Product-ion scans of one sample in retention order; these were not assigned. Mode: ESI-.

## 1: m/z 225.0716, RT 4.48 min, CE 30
m/z (Th) | Intensity
111.9380 | 100.0

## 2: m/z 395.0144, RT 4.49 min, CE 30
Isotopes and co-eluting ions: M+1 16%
m/z (Th) | Intensity
113.9824 | 9.0
121.0290 | 32.2
165.0192 | 99.2
209.1167 | 11.6
228.0446 | 6.8
283.0251 | 50.0
285.0322 | 28.8
298.0485 | 100.0
300.0277 | 32.7
300.0532 | 35.3
313.0671 | 26.3
315.0517 | 94.1

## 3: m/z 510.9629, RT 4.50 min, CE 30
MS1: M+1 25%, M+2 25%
m/z (Th) | Intensity
313.0348 | 30.3
415.9798 | 8.4
415.9905 | 6.8
431.0066 | 100.0

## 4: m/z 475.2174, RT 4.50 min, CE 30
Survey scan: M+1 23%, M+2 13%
m/z (Th) | Intensity
315.0496 | 100.0

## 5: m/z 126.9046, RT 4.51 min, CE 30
m/z (Th) | Intensity
126.9036 | 100.0

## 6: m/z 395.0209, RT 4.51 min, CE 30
m/z (Th) | Intensity
121.0272 | 11.1
165.0193 | 43.3
233.1164 | 10.5
255.0303 | 6.1
283.0251 | 100.0
285.0313 | 39.8
298.0491 | 98.1
299.0530 | 14.9
300.0279 | 31.6
300.0542 | 72.7
313.0728 | 35.9
315.0511 | 34.6
315.0818 | 9.8

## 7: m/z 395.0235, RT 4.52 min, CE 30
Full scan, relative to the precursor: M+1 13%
m/z (Th) | Intensity
121.0291 | 7.7
165.0183 | 53.1
233.1164 | 9.3
255.0315 | 10.6
257.0361 | 11.0
283.0251 | 67.7
285.0298 | 37.5
298.0477 | 100.0
299.0511 | 10.2
300.0284 | 22.9
300.0551 | 69.4
313.0730 | 30.5
315.0535 | 32.4
315.0764 | 12.0

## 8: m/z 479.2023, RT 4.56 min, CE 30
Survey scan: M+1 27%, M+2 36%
m/z (Th) | Intensity
152.9957 | 10.3
256.9992 | 7.9
267.1969 | 99.9
293.1775 | 57.2
311.1848 | 21.0
479.1980 | 100.0

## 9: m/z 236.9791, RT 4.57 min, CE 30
m/z (Th) | Intensity
182.0350 | 49.7
199.0393 | 100.0

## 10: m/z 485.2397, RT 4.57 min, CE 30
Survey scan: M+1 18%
m/z (Th) | Intensity
423.0408 | 100.0

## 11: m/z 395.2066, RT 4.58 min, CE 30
m/z (Th) | Intensity
165.0189 | 57.4
171.1032 | 22.8
233.1187 | 17.6
283.0263 | 98.2
285.0294 | 45.6
298.0479 | 100.0
300.0280 | 27.9
300.0521 | 48.3
313.0705 | 29.9
315.0544 | 44.3
315.0815 | 9.5

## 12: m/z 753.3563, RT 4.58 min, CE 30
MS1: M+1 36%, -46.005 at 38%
m/z (Th) | Intensity
291.1932 | 21.1
309.2079 | 100.0
397.1354 | 47.0
415.1483 | 36.0

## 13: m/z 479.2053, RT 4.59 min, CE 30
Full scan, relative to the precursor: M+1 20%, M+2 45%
m/z (Th) | Intensity
177.1220 | 4.5
267.1969 | 100.0
293.1760 | 44.4
311.1858 | 12.6
479.2007 | 40.8

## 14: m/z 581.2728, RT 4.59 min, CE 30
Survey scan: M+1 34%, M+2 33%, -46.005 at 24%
m/z (Th) | Intensity
369.4873 | 50.7
581.2665 | 100.0

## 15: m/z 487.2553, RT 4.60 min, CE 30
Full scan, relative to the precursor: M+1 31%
m/z (Th) | Intensity
204.0096 | 100.0

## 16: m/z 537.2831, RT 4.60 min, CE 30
m/z (Th) | Intensity
161.0243 | 30.4
179.0369 | 16.6
201.0185 | 15.0
253.0982 | 13.8
375.0705 | 100.0

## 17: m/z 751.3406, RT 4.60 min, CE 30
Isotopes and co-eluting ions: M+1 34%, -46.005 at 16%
m/z (Th) | Intensity
235.0831 | 34.0
289.1805 | 100.0
307.1934 | 49.9
397.1366 | 79.3
415.1478 | 48.4

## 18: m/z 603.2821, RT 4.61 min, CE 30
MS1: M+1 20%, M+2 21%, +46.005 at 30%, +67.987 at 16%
m/z (Th) | Intensity
161.0241 | 100.0
603.2853 | 79.9

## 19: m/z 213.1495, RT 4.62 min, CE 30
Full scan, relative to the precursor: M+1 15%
m/z (Th) | Intensity
187.4421 | 100.0

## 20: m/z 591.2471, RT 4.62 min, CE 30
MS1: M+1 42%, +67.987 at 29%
m/z (Th) | Intensity
135.0431 | 13.9
161.0234 | 100.0
211.1350 | 12.1
291.1977 | 18.1
309.2091 | 14.7
591.2497 | 60.3

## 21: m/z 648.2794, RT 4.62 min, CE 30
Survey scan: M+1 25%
m/z (Th) | Intensity
161.0238 | 42.7
179.0379 | 7.2
233.0421 | 6.0
604.2893 | 100.0

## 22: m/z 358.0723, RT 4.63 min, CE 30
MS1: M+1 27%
m/z (Th) | Intensity
269.0822 | 100.0

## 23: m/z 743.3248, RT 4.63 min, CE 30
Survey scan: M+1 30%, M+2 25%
m/z (Th) | Intensity
219.0376 | 55.7
309.2064 | 100.0

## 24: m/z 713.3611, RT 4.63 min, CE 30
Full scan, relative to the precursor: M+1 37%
m/z (Th) | Intensity
658.4337 | 5.5
713.3619 | 100.0

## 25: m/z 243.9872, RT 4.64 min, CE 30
m/z (Th) | Intensity
198.0307 | 65.8
241.0124 | 37.2
242.0225 | 100.0

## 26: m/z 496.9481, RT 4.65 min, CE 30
m/z (Th) | Intensity
314.0438 | 27.2
416.9908 | 100.0

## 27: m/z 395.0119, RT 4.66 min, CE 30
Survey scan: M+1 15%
m/z (Th) | Intensity
165.0184 | 100.0
193.0153 | 17.3
283.0234 | 20.6
298.0478 | 40.1
300.0267 | 33.9
300.0529 | 24.6
315.0504 | 53.3
316.8993 | 15.7

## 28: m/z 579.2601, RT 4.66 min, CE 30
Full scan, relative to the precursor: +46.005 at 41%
m/z (Th) | Intensity
161.0242 | 100.0
430.9963 | 58.8

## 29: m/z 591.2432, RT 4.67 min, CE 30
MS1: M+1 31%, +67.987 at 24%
m/z (Th) | Intensity
133.0270 | 7.5
161.0243 | 100.0
179.0328 | 19.3
309.2102 | 16.0
591.2424 | 52.2

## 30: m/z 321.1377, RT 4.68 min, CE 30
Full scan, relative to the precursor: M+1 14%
m/z (Th) | Intensity
127.0769 | 100.0
187.8789 | 27.6
241.1831 | 50.7

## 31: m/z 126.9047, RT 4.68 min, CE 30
m/z (Th) | Intensity
126.9030 | 100.0

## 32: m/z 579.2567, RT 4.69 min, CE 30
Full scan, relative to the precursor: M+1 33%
m/z (Th) | Intensity
161.0229 | 100.0
431.0057 | 42.8

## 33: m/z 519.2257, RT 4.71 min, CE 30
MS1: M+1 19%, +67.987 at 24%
m/z (Th) | Intensity
133.0286 | 18.3
161.0235 | 100.0
179.0313 | 23.6
353.2285 | 7.4
519.2277 | 91.0

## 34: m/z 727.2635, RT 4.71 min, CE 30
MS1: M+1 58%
m/z (Th) | Intensity
285.1263 | 21.4
400.1662 | 34.4
547.2366 | 21.4
591.2296 | 36.6
607.2563 | 100.0
651.2483 | 66.7
683.2687 | 22.7

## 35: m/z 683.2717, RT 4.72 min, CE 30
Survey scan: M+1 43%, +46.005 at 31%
m/z (Th) | Intensity
518.9016 | 22.4
547.2368 | 77.6
565.2488 | 34.9
607.2598 | 98.7
651.2449 | 100.0

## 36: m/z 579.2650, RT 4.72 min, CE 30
m/z (Th) | Intensity
161.0254 | 100.0

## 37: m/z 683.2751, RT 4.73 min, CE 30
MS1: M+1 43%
m/z (Th) | Intensity
285.1233 | 32.0
607.2544 | 100.0
651.2469 | 64.5

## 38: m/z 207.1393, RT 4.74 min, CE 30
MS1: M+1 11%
m/z (Th) | Intensity
191.1075 | 82.8
207.1402 | 100.0

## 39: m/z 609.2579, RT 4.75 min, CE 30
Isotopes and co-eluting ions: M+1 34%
m/z (Th) | Intensity
172.2160 | 19.1
173.0455 | 100.0
191.0537 | 61.1
300.0266 | 39.8
609.2666 | 62.4

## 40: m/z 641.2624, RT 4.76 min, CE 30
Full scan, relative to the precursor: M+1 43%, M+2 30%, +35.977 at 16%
m/z (Th) | Intensity
285.1225 | 100.0
400.1649 | 60.9
501.1162 | 20.0
565.2501 | 91.1
609.2283 | 40.3
609.2404 | 61.6

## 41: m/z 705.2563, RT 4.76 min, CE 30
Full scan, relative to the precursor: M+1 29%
m/z (Th) | Intensity
673.2303 | 100.0

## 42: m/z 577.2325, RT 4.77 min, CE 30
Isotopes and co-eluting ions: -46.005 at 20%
m/z (Th) | Intensity
191.0551 | 100.0
197.3958 | 28.9

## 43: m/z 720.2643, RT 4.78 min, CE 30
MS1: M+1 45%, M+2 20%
m/z (Th) | Intensity
720.2689 | 100.0

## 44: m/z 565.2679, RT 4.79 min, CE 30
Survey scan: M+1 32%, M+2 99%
m/z (Th) | Intensity
152.1089 | 5.3
161.0233 | 8.8
256.9983 | 24.0
565.2717 | 100.0

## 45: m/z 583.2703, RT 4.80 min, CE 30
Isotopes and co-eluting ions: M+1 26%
m/z (Th) | Intensity
375.0661 | 100.0

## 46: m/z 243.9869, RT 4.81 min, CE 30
m/z (Th) | Intensity
214.0252 | 100.0
242.0239 | 82.6

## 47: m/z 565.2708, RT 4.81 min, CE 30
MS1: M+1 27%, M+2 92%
m/z (Th) | Intensity
256.9983 | 19.8
565.2682 | 100.0

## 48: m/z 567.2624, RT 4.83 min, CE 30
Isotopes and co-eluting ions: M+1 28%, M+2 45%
m/z (Th) | Intensity
567.2708 | 100.0

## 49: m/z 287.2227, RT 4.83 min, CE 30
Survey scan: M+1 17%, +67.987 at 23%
m/z (Th) | Intensity
108.5661 | 48.8
287.2244 | 100.0

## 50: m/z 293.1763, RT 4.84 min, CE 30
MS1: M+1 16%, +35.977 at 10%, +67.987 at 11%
m/z (Th) | Intensity
177.0925 | 7.1
192.1128 | 7.6
205.1226 | 18.7
220.1468 | 65.3
221.1053 | 7.1
221.1543 | 100.0
236.1037 | 10.7

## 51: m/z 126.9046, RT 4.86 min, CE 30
m/z (Th) | Intensity
126.9054 | 100.0

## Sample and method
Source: Ipomoea batatas
Mass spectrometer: Shimadzu LCMS-9030
Strain: Atacama
Material: leaves
Method: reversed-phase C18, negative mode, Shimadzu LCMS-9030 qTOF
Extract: 80% methanol
This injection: number: 3; chromatography: Reversed phase; Shim pack Velox C18 (100 x 2.1 mm, 2.7 um)
Project: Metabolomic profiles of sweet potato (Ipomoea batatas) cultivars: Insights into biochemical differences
